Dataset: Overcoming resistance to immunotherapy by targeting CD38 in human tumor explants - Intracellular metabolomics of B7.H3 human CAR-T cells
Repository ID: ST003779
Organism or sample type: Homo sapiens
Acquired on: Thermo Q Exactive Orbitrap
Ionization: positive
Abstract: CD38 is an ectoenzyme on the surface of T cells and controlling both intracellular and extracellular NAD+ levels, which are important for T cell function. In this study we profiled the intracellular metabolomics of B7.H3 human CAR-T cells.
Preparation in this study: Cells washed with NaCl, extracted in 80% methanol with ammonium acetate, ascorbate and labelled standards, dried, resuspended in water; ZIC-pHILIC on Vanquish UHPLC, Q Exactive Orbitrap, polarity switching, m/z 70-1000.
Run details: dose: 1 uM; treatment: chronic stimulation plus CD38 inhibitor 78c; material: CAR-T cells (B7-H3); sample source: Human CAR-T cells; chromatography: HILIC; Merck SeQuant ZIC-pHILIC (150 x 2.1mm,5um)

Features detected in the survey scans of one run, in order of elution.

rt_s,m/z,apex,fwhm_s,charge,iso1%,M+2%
607,231.117,1.2e6,17,-,-,-
607,262.104,8.1e5,16,-,-,-
609,343.075,4.2e5,10,-,-,-
609,277.103,3.6e5,19,-,-,-
609,139.018,3.4e5,126,-,-,-
611,118.079,1.2e6,25,-,-,-
611,250.093,7.8e5,36,-,-,-
611,293.098,6.4e5,14,-,-,-
611,169.097,5.0e5,16,-,-,-
611,301.053,3.7e5,14,-,-,-
611,310.113,3.5e5,9,-,-,-
612,166.063,1.3e6,20,-,-,-
612,511.098,5.4e5,10,-,-,-
612,112.051,4.2e5,20,-,-,-
612,195.077,2.7e5,46,-,-,-
612,314.009,2.7e5,17,-,-,-
613,146.093,3.2e5,37,-,-,-
613,170.093,2.6e5,25,-,-,-
614,236.124,6.0e5,13,-,-,-
616,270.045,2.4e6,19,-,-,-
616,188.053,1.9e6,12,-,-,-
616,210.035,1.3e6,16,-,-,-
616,114.066,1.1e6,12,-,-,-
616,361.103,8.7e5,8,-,-,-
616,292.027,6.1e5,17,-,-,-
616,192.068,5.5e5,19,-,-,-
616,199.072,4.9e5,25,-,-,-
616,377.159,3.2e5,9,-,-,-
616,72.044,3.1e5,12,-,-,-
617,608.090,2.2e6,13,1,21,-
617,302.099,1.2e6,19,1,12,-
617,383.085,8.9e5,9,-,-,-
617,245.113,7.8e5,12,-,-,-
617,339.121,7.4e5,8,1,18,-
617,269.049,7.3e5,19,-,-,-
617,212.044,7.0e5,10,-,-,-
617,630.072,6.2e5,14,1,26,-
617,348.022,4.5e5,21,-,-,-
617,773.153,4.1e5,8,-,-,-
617,212.104,3.8e5,8,-,-,-
